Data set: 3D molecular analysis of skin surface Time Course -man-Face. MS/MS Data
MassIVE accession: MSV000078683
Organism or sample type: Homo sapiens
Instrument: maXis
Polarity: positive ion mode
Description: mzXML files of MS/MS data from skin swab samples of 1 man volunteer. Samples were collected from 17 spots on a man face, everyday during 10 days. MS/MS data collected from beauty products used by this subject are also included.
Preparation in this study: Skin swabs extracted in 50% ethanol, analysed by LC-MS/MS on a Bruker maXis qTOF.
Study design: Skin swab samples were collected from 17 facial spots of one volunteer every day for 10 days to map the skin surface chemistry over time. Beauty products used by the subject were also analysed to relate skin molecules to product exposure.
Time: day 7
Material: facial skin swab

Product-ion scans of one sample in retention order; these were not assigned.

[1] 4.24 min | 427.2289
{"mz": [107.0807,109.1023,137.0904,174.0930,175.1318,211.0927,261.1096,273.0921,284.7420,366.2045,378.2577,382.2241,386.3246,390.2464,393.2412,414.2178,425.2497,427.2289],
 "intensity": [14,19,17,13,13,11,12,12,11,11,14,14,16,13,12,11,12,100]}

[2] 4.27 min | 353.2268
{"mz": [123.0758,123.9938,145.0155,173.1201,186.0621,211.0927,240.0186,241.1423,242.0581,242.1417,327.1535,332.8916,333.2039,335.2343,344.7242,345.1974,351.2114,353.2320],
 "intensity": [25,16,20,25,24,15,32,22,24,32,18,20,23,21,23,27,24,100]}

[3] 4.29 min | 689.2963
{"mz": [119.8993,173.0860,176.0761,226.9578,239.0791,264.1415,299.1876,326.1895,341.0829,354.2341,357.1206,407.2317,536.2405,615.7044,623.2439,623.3632,643.1461,689.3017],
 "intensity": [11,8,10,10,8,7,7,8,7,9,9,9,7,8,7,11,10,100]}

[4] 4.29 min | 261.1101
{"mz": [160.0573,179.1450,180.9503,223.1152,250.2012,261.1067],
 "intensity": [24,3,18,26,31,100]}

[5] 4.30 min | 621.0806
{"mz": [185.0427,252.0969,293.1763,301.0633,314.1175,376.2089,447.2279,474.1769,516.3385,557.0496,574.1556,592.7892,610.3331,613.6566,618.3296,618.3939,618.9979,621.0794],
 "intensity": [40,43,37,44,41,44,36,36,44,40,41,38,36,49,52,44,43,100]}

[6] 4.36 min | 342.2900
{"mz": [122.0843,123.0891,129.9570,135.0937,148.0828,161.1344,176.1264,190.0745,230.0266,238.0648,253.1441,274.1722,299.1877,325.2414,326.2256,342.2892],
 "intensity": [22,28,18,23,32,28,28,24,16,21,3,13,28,6,16,100]}

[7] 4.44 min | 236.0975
{"mz": [130.9206,171.0963,181.1188,193.9989,198.0505,198.9787,199.1219,219.2079],
 "intensity": [91,87,87,100,98,31,38,40]}

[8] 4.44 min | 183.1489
{"mz": [111.1101,113.9638,114.9582,124.8884,125.9896,138.1266,139.1252,141.9553,142.0206,143.9221,143.9627,156.1307,156.9450,159.9740,163.1107,165.1411,183.1494],
 "intensity": [22,35,13,36,28,33,33,72,30,19,13,37,8,26,24,100,35]}

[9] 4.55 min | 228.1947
{"mz": [78.0506,91.0478,97.1032,109.1018,111.0779,149.1285,151.1086,155.1034,175.1454,176.1501,184.9859,186.9483,187.1143,193.1580,209.1958,211.1362,212.1438,228.1918],
 "intensity": [37,34,34,29,31,36,39,29,100,29,31,41,35,43,32,42,32,70]}

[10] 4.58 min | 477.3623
{"mz": [76.1110,91.0591,105.0779,199.0969,250.1804,251.1777,252.1825,280.2593,299.1703,316.2941,321.2334,333.1094,395.2161,428.8957,444.2738,461.1742,474.7621,475.2762],
 "intensity": [15,18,18,13,100,16,17,13,15,14,19,17,14,13,14,14,22,13]}

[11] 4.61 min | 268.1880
{"mz": [94.0441,111.0820,117.0548,124.1201,135.1144,165.1277,171.0756,185.8096,218.9342,224.7562,233.2342,243.2361,250.1770,253.1438,265.8359,266.1962,268.1920],
 "intensity": [38,40,42,31,16,31,40,44,12,29,24,27,51,25,32,26,100]}

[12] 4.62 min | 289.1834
{"mz": [109.1086,136.0531,161.0156,189.1618,190.1650,220.9385,225.1206,226.2269,229.1912,252.2202,265.0092,271.1706,272.1857,287.1586,287.2733],
 "intensity": [38,23,28,23,23,34,35,35,27,30,25,100,32,34,23]}

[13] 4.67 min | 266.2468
{"mz": [93.0566,109.0628,146.0263,149.1672,181.1645,183.1738,184.1800,191.0304,198.0003,215.0816,215.2042,220.1462,224.9651,236.2469,240.8950,249.2261,251.1370,266.2491],
 "intensity": [10,8,8,9,12,10,10,9,10,8,11,9,11,9,12,9,8,100]}

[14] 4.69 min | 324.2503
{"mz": [95.0602,141.8619,147.0744,156.1085,198.1824,199.0856,209.1510,243.9723,261.1771,267.2624,275.1186,289.1856,291.1893,298.9190,304.0647,306.2760,308.2192,324.2502],
 "intensity": [8,10,7,8,13,12,12,9,12,11,12,8,8,13,6,12,8,100]}

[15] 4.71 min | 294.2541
{"mz": [95.0584,109.1106,123.0426,153.2026,195.8078,196.1087,225.1412,226.9576,228.7933,245.1269,253.1469,256.1132,260.1615,275.2043,292.2396,294.2536],
 "intensity": [38,21,14,5,15,12,19,14,18,20,17,12,19,17,17,100]}

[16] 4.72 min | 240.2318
{"mz": [109.0732,126.0992,137.1300,149.1283,166.1215,223.1656,225.1770,238.1904,240.2335],
 "intensity": [15,26,29,26,13,19,18,40,100]}

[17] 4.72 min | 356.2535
{"mz": [105.0697,113.0774,129.0689,151.1158,159.0772,160.0798,181.1662,183.0984,214.9356,221.1898,288.9114,321.2118,321.2404,338.2435,338.9906,339.2287,340.2230,341.2223],
 "intensity": [26,26,26,29,29,27,26,19,25,23,20,21,30,22,29,100,26,20]}

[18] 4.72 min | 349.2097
{"mz": [132.9094,133.0632,134.0937,135.0473,159.0766,169.0924,239.1435,270.1954,275.2109,285.1315,287.1988,289.1787,290.1373,295.2380,314.2725,347.1691,347.2191,349.2075],
 "intensity": [20,20,14,18,18,18,17,19,18,18,26,14,16,18,19,16,12,100]}

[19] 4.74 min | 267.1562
{"mz": [135.0774,149.0555,165.9882,177.0545,179.1369,195.1706,198.9452,200.0979,228.9560,240.2313,247.1270,248.1433,260.0012,265.1808,265.2488,267.1583],
 "intensity": [40,23,37,47,10,38,35,41,53,28,33,28,27,34,30,100]}

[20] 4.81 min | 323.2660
{"mz": [91.0516,114.0086,117.0743,135.0545,137.0580,139.0480,203.1787,235.1892,251.0459,261.1678,261.9016,262.2134,263.2100,264.2266,308.2545,321.1339,321.2017,323.2672],
 "intensity": [8,8,9,7,9,11,7,8,7,9,8,59,17,7,9,8,16,100]}

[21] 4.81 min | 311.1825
{"mz": [110.1047,121.0375,137.0626,199.0606,211.1594,222.8479,240.2378,245.0747,271.2667,277.2292,295.0299,295.2282,296.2276,303.6696,306.7084,309.1357,309.1777,311.1834],
 "intensity": [11,13,15,11,12,10,10,16,11,14,11,12,12,11,12,22,14,100]}

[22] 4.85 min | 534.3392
{"mz": [220.8262,245.0781,246.0849,263.2110,310.2745,311.1854,312.2492,313.2451,314.1919,435.2300,465.3042,471.1441,474.1166,476.1774,490.2297,491.2129,498.2872,532.2685],
 "intensity": [31,29,24,30,100,57,69,57,27,25,24,28,27,23,26,29,25,31]}

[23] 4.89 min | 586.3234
{"mz": [158.0917,171.0912,172.1054,172.1315,228.0925,229.1186,251.1244,269.2280,273.1118,286.0767,349.1094,360.2075,454.2717,531.8661,583.2853,583.3323,584.3295,586.3210],
 "intensity": [22,19,23,23,20,26,24,25,24,33,26,24,20,26,21,23,22,100]}

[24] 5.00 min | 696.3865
{"mz": [149.0992,171.1381,284.8729,327.2002,377.2905,435.2627,486.9516,519.3185,603.3658,614.8205,630.3343,630.8340,655.1385,677.3307,685.4406,692.5194,693.8713,696.3910],
 "intensity": [10,10,9,9,9,10,9,9,10,9,14,11,11,11,9,9,11,100]}

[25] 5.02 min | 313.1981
{"mz": [139.1181,197.0770,205.1576,207.1694,218.2072,246.0844,248.2399,254.2436,273.8455,280.2700,287.1615,292.1918,297.9148,307.0843,311.1798,311.2251,311.2813,313.2012],
 "intensity": [12,10,16,14,14,11,12,14,15,24,16,16,14,11,21,12,17,100]}

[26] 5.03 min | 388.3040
{"mz": [127.9903,167.0308,181.0491,190.0878,197.1133,209.0587,212.1521,237.1378,283.8221,294.7695,305.2212,330.2274,336.3754,356.2932,373.1802,373.4148,384.9952,388.3068],
 "intensity": [16,18,20,17,14,16,19,19,19,15,15,24,21,19,21,15,15,100]}

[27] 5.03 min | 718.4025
{"mz": [159.9689,315.1268,352.2473,373.2033,375.2131,467.2371,574.6223,602.3439,619.1754,651.1246,699.6075,707.3973,714.8776,715.3814,715.6600,715.9248,716.4393,718.4020],
 "intensity": [17,16,21,15,16,17,17,17,16,19,21,18,18,25,23,18,17,100]}

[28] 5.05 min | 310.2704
{"mz": [105.0676,114.8878,125.0553,144.9914,152.1303,176.0019,183.9071,191.1073,191.2118,201.1323,210.9392,262.9812,273.1477,275.2042,293.2100,308.0373,308.1106,310.2697],
 "intensity": [7,7,7,10,10,8,7,9,11,13,10,10,10,8,8,7,8,100]}

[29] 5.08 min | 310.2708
{"mz": [97.9894,117.0419,123.0338,149.0311,153.1607,184.0638,209.0847,245.0833,247.2505,250.1349,252.2010,254.1867,271.2713,278.8782,282.2787,294.2164,308.1283,310.2745],
 "intensity": [26,26,24,25,32,22,30,28,19,26,26,20,19,26,33,23,16,100]}

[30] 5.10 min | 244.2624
{"mz": [84.1070,107.0914,117.1128,118.0927,132.9162,135.0469,147.1152,151.1156,184.8773,208.1732,212.9326,227.1314,238.1441,242.2858,244.2655],
 "intensity": [23,24,15,14,17,18,13,12,12,20,20,20,21,39,100]}

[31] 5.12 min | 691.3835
{"mz": [202.1269,210.9679,230.1407,235.8735,262.8971,287.1107,308.1208,352.0043,365.1495,373.2097,380.7383,388.6942,480.2498,514.4849,623.5954,660.6814,689.3530,691.3860],
 "intensity": [9,10,9,9,11,9,9,8,10,9,9,8,8,9,14,12,9,100]}

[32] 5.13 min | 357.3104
{"mz": [103.0352,117.0223,154.0757,178.8889,179.1632,196.1196,220.8226,246.1435,271.1610,277.1422,294.2740,297.2041,298.2135,331.8096,337.4053,339.3384,341.2533,355.2897],
 "intensity": [70,38,63,54,86,38,56,57,52,51,65,56,54,100,35,65,65,67]}

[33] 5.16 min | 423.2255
{"mz": [109.1044,140.0660,158.0317,171.1443,265.1550,270.9781,278.1310,281.1598,288.9252,301.1531,313.2011,339.1815,367.1612,374.8783,404.2770,406.9748,421.2177,423.2261],
 "intensity": [7,6,6,6,5,4,4,4,6,4,4,5,6,5,4,4,4,100]}

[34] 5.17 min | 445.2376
{"mz": [93.0528,133.0863,171.1384,172.1473,237.1228,280.2828,332.1839,337.6949,371.8939,374.8590,382.9560,399.1767,400.1745,429.2380,434.2378,442.7341,443.2813,445.2388],
 "intensity": [7,5,7,8,8,6,7,6,7,6,7,9,6,7,6,8,7,100]}

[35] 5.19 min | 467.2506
{"mz": [137.0275,154.9369,224.0704,224.9054,279.2007,337.1974,353.2980,379.1483,401.0657,401.7516,426.4178,434.4242,434.7021,450.2675,456.7566,462.2389,464.7541,467.2549],
 "intensity": [8,8,8,8,13,9,7,9,7,10,8,9,10,8,10,9,9,100]}

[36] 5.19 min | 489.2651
{"mz": [171.1407,233.1916,278.0379,287.1684,294.9987,318.1728,351.0757,361.0503,365.1919,383.2362,451.1887,451.3113,458.2935,475.2954,479.2696,486.2697,487.2942,489.2658],
 "intensity": [26,8,11,9,9,16,12,10,13,10,9,9,9,11,12,12,14,100]}

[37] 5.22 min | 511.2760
{"mz": [111.0401,171.1381,263.1880,264.1705,283.1220,293.2136,309.1353,313.1410,320.2388,337.2523,372.9730,435.1837,462.2560,491.3357,500.2878,506.3246,509.3013,511.2804],
 "intensity": [19,21,17,24,19,22,17,18,18,16,15,22,26,15,16,19,17,100]}

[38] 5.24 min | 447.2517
{"mz": [135.0450,171.1329,181.0922,211.1938,237.2238,259.0168,311.1473,329.2086,359.1808,361.2181,382.2628,382.2901,398.8726,412.7526,430.1785,445.2418,445.7325,447.2541],
 "intensity": [46,34,30,46,36,25,31,31,30,53,43,38,42,50,26,40,77,100]}

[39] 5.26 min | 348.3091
{"mz": [105.0718,163.0728,168.9787,171.0860,234.1439,262.1365,291.9336,303.1665,305.1381,312.2999,313.3031,327.1462,328.2307,330.2997,331.1905,331.2992,346.2913,348.3139],
 "intensity": [18,19,18,18,18,23,13,15,18,17,18,12,16,27,15,12,28,100]}

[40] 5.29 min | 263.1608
{"mz": [164.8722,165.0869,218.9284,261.1369,261.1804,263.1611],
 "intensity": [3,15,21,20,17,100]}

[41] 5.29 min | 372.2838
{"mz": [95.0855,102.0539,129.0962,149.1333,159.0764,179.0731,197.1909,228.1257,253.1091,283.1423,313.2197,327.1212,352.1657,353.2908,355.2609,369.3152,370.1610,370.2923],
 "intensity": [15,14,12,12,25,11,15,14,14,11,18,10,13,11,100,15,14,36]}

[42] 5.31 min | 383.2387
{"mz": [113.0732,197.1190,226.0860,240.0894,269.0615,274.1521,275.8883,349.2359,367.2596,367.7104,368.2587,368.3251,380.2156,380.2498,380.2888,381.2625,381.3333,383.2420],
 "intensity": [7,7,8,6,7,6,8,5,19,9,11,11,9,8,6,22,6,100]}

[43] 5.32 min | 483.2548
{"mz": [133.1000,265.1710,288.9724,319.1570,339.1923,346.8632,348.6745,349.1950,369.2309,413.2784,435.0592,446.3022,453.2160,465.2649,467.2719,481.2610,481.3023,483.2553],
 "intensity": [15,31,23,20,15,14,22,18,21,15,22,16,17,18,18,17,18,100]}

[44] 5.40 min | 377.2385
{"mz": [94.9805,156.0883,169.0599,170.0590,193.1182,204.9722,256.8460,266.1860,267.1936,293.2097,301.0005,311.1362,311.2135,335.2992,336.3058,360.2177,365.0887,377.2398],
 "intensity": [7,6,7,7,6,6,5,5,6,6,5,7,5,6,6,5,7,100]}

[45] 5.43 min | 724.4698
{"mz": [235.1040,239.0911,271.1678,303.1177,310.1683,331.1721,349.3510,365.2449,409.1413,413.2781,415.2590,437.1927,607.3317,615.8815,688.4033,688.8955,689.3831,721.4248],
 "intensity": [16,14,13,14,14,13,14,15,17,13,15,100,15,20,15,15,24,16]}

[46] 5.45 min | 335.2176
{"mz": [110.9939,133.9809,141.9638,185.0318,195.0205,197.1106,199.1530,245.1862,258.0471,266.0435,279.1009,295.0944,312.7220,318.9579,331.2194,333.1674,333.1964,335.2206],
 "intensity": [8,7,8,11,15,9,7,11,11,12,7,10,9,10,9,8,10,100]}

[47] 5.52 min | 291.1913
{"mz": [155.0437,193.9549,211.2086,234.1412,255.1368,273.1812,275.1916,289.1816,291.1914],
 "intensity": [24,27,37,32,25,10,29,100,99]}

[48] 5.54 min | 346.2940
{"mz": [79.9862,96.0584,104.0736,111.0087,122.0776,209.1799,227.1168,242.7957,308.2894,310.3055,328.3102,329.2088,331.2089,341.1234,344.1443,344.2662,344.3155,346.2946],
 "intensity": [11,13,25,15,12,11,11,18,11,9,10,12,16,12,11,11,12,100]}

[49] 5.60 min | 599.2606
{"mz": [142.9395,228.1376,264.7628,285.1518,288.1103,293.1932,307.2277,311.1247,312.0959,312.1226,337.1060,338.1118,405.2459,508.2702,558.9677,564.7941,597.3188,599.2624],
 "intensity": [16,12,13,11,13,11,11,31,12,13,16,14,13,11,12,11,17,100]}

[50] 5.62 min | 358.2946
{"mz": [104.0216,122.0775,167.0360,214.1660,215.9932,223.2013,241.2287,245.0677,258.0503,260.1327,290.1780,293.2068,340.2781,340.3222,341.2802,356.0643,356.0944,358.2956],
 "intensity": [15,19,13,17,14,17,15,13,13,13,16,13,18,12,27,16,13,100]}

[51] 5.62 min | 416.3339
{"mz": [119.0821,147.0768,209.9519,267.9330,271.2336,277.1095,301.2116,335.2668,355.2535,368.2143,373.1459,385.3392,393.1020,399.2303,400.3047,413.2572,413.2946,416.3357],
 "intensity": [26,28,45,33,27,27,30,20,21,17,29,25,19,23,25,19,21,100]}

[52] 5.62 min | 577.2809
{"mz": [130.0476,142.9354,163.1109,264.1284,303.9848,311.1251,311.8005,312.1252,346.8595,387.1737,419.2720,420.0059,422.7678,534.3338,541.0303,574.5655,574.9902,575.3203],
 "intensity": [15,19,15,16,16,100,18,17,21,15,14,22,16,14,17,18,18,16]}

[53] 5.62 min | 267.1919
{"mz": [89.0983,157.1222,181.1671,199.1642,205.1862,227.2006,234.2230,243.0871,244.1184,249.1570,249.1789,265.0900,265.1386,265.1788,265.2196,267.1938],
 "intensity": [16,15,16,17,18,25,16,12,19,15,10,12,13,86,12,100]}

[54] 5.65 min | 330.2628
{"mz": [93.0239,111.1198,147.1154,181.1002,185.0968,191.8703,249.2607,257.1049,264.2579,268.2687,271.7517,273.2203,278.2800,289.1585,290.9448,313.2361,314.2408,314.3012],
 "intensity": [54,47,42,32,47,48,36,47,38,31,37,39,35,35,44,31,42,100]}

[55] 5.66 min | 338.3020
{"mz": [137.0997,209.1366,211.1071,231.1023,232.2171,235.0951,239.1898,247.1254,270.0582,273.1875,282.9479,294.2745,298.2071,299.1634,317.1903,319.2140,336.2255,338.3003],
 "intensity": [35,46,36,30,32,47,37,35,43,35,43,45,38,26,45,39,34,100]}

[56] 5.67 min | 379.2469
{"mz": [106.9139,125.0977,135.0520,147.0792,148.8660,232.0290,251.1339,255.1301,279.1509,281.2064,283.2862,299.8902,311.1287,313.1798,329.2772,360.1925,377.2287,379.2448],
 "intensity": [19,18,17,22,19,19,17,22,18,19,20,16,20,16,21,22,21,100]}

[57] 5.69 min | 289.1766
{"mz": [161.1342,191.1762,206.1882,208.1907,213.1827,220.9236,236.0084,241.1577,257.9289,266.3293,270.1759,273.1808,287.1010,287.1572,287.1947,289.1748],
 "intensity": [11,7,10,7,6,9,10,5,10,11,11,6,6,11,13,100]}

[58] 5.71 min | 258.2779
{"mz": [153.1265,164.1499,195.0681,197.0216,230.9574,239.2086,240.1947,256.2188,256.2977,258.2794],
 "intensity": [5,9,8,6,6,6,4,10,17,100]}

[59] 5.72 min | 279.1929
{"mz": [137.1279,168.8133,168.8987,187.1008,196.0422,230.0418,235.8987,240.0960,241.2137,242.9819,261.1855,261.2289,276.8018,277.1033,277.1759,277.2192,279.1955],
 "intensity": [25,38,13,32,23,17,20,10,23,34,19,21,20,35,28,23,100]}

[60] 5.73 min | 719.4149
{"mz": [203.0710,295.7929,353.1604,365.3160,414.3076,497.2306,547.2660,547.3132,582.4413,590.3793,671.3984,671.7299,695.1209,713.2946,714.7040,716.3864,716.8871,719.4187],
 "intensity": [9,9,10,9,12,12,15,11,9,9,11,10,14,9,9,10,23,100]}

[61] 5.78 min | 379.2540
{"mz": [151.0399,152.0616,199.1725,205.0778,212.2478,243.1366,279.1640,284.8055,317.0128,320.2921,331.2084,342.2119,360.2413,361.2657,362.2264,375.0782,376.2509,379.2524],
 "intensity": [15,12,12,13,11,13,12,13,13,12,11,11,11,12,15,11,13,100]}

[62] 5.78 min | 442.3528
{"mz": [136.9249,162.1083,195.1677,199.1669,201.1521,287.0199,292.1987,308.2854,323.2589,329.2192,341.1339,356.9021,424.1478,439.2911,439.7459,440.2725,440.3137,442.3506],
 "intensity": [24,19,28,20,20,16,21,23,18,16,19,20,21,19,22,23,26,100]}

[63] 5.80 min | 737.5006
{"mz": [103.0494,199.1701,227.1929,450.8163,453.3172,455.9611,501.3473,616.4000,670.9221,702.3956,703.4008,704.3903,715.7291,719.1463,723.0318,735.3339,735.9222,737.4969],
 "intensity": [8,7,10,8,8,8,9,8,7,18,10,8,11,8,8,8,9,100]}

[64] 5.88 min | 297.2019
{"mz": [128.9852,161.9689,168.1464,206.1594,210.1133,219.1991,255.2283,257.2447,258.1205,261.2347,264.7561,277.2119,282.2450,292.3279,293.1895,295.2160,295.2617,297.2030],
 "intensity": [12,13,12,14,12,18,16,14,15,16,16,13,11,14,13,27,14,100]}

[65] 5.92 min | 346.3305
{"mz": [80.9754,95.0855,163.1034,207.2443,226.1101,280.2944,289.1504,290.2224,305.1140,306.2971,310.3103,311.3055,328.3209,329.3156,329.3714,340.2784,344.2861,346.3320],
 "intensity": [5,6,5,5,5,5,13,5,5,5,8,6,9,6,5,5,6,100]}

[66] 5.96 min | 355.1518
{"mz": [120.0890,131.0824,134.8693,142.9413,166.9924,213.0898,243.1352,244.1247,270.9158,273.1349,296.3061,297.3005,309.1809,313.1857,331.1881,331.3137,353.2292,355.1516],
 "intensity": [5,4,4,4,4,4,14,4,5,4,4,4,4,4,7,4,12,100]}

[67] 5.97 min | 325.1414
{"mz": [117.0548,142.9375,170.9975,183.9910,185.9101,217.0682,226.8228,235.1989,253.7554,256.1293,273.1414,281.2097,283.8359,307.2556,310.3072,323.1748,323.2572,325.1425],
 "intensity": [9,10,10,10,8,8,8,9,13,13,13,8,8,7,9,11,10,100]}

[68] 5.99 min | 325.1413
{"mz": [113.9362,116.9773,121.0943,142.9341,203.0394,235.1714,237.1196,246.0971,246.8751,251.1812,254.0884,278.1442,289.2770,289.9103,308.1982,323.2191,323.2503,325.1379],
 "intensity": [12,13,26,21,11,10,12,15,10,13,10,11,11,11,14,13,13,100]}

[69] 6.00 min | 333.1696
{"mz": [199.0098,224.2433,252.0020,252.7798,253.2118,254.2158,261.2318,268.1775,271.1418,289.1619,290.1510,291.1520,291.1927,293.1932,313.1798,316.1844,317.2789,331.1890],
 "intensity": [19,13,14,11,100,76,13,17,8,19,16,17,15,14,14,11,10,41]}

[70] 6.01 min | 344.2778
{"mz": [106.0497,122.0753,157.0323,193.0437,207.2068,215.8002,223.1656,239.2020,239.2345,240.2374,243.0684,250.8248,281.2096,319.8898,326.2755,327.2721,342.3151,344.2749],
 "intensity": [100,27,26,23,37,34,29,38,30,32,31,38,30,35,24,26,42,82]}

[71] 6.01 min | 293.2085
{"mz": [121.1052,139.1793,173.1435,182.1704,183.0957,193.1571,194.1154,222.1885,237.2176,243.2670,254.2184,255.2031,276.1627,276.1858,289.1009,289.9034,291.1966,293.2068],
 "intensity": [14,16,15,7,13,11,14,14,10,14,11,11,12,8,13,15,32,100]}

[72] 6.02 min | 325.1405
{"mz": [90.0892,117.0548,125.0932,142.9315,163.1159,202.7899,211.2024,221.8474,239.7749,243.9877,279.1474,285.2996,303.1421,308.2924,310.3156,323.1767,323.2215,325.1400],
 "intensity": [10,25,9,10,10,8,7,6,7,9,10,10,11,12,7,5,8,100]}

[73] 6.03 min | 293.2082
{"mz": [107.0868,125.1000,139.1136,151.1476,173.1331,196.1618,210.1250,215.1955,218.7781,233.1977,235.0920,237.2256,251.2600,261.2157,273.2171,280.8627,291.1929,293.2083],
 "intensity": [5,5,5,5,5,6,5,6,5,5,5,7,5,6,5,7,24,100]}

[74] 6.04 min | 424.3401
{"mz": [105.0677,116.1371,144.1061,205.8282,299.1530,324.9073,339.1777,355.1336,355.1582,355.2499,356.1599,357.1395,357.2333,359.1431,394.3382,422.1952,422.3547,424.3393],
 "intensity": [41,14,22,17,26,30,33,25,20,23,36,28,15,46,26,20,16,100]}
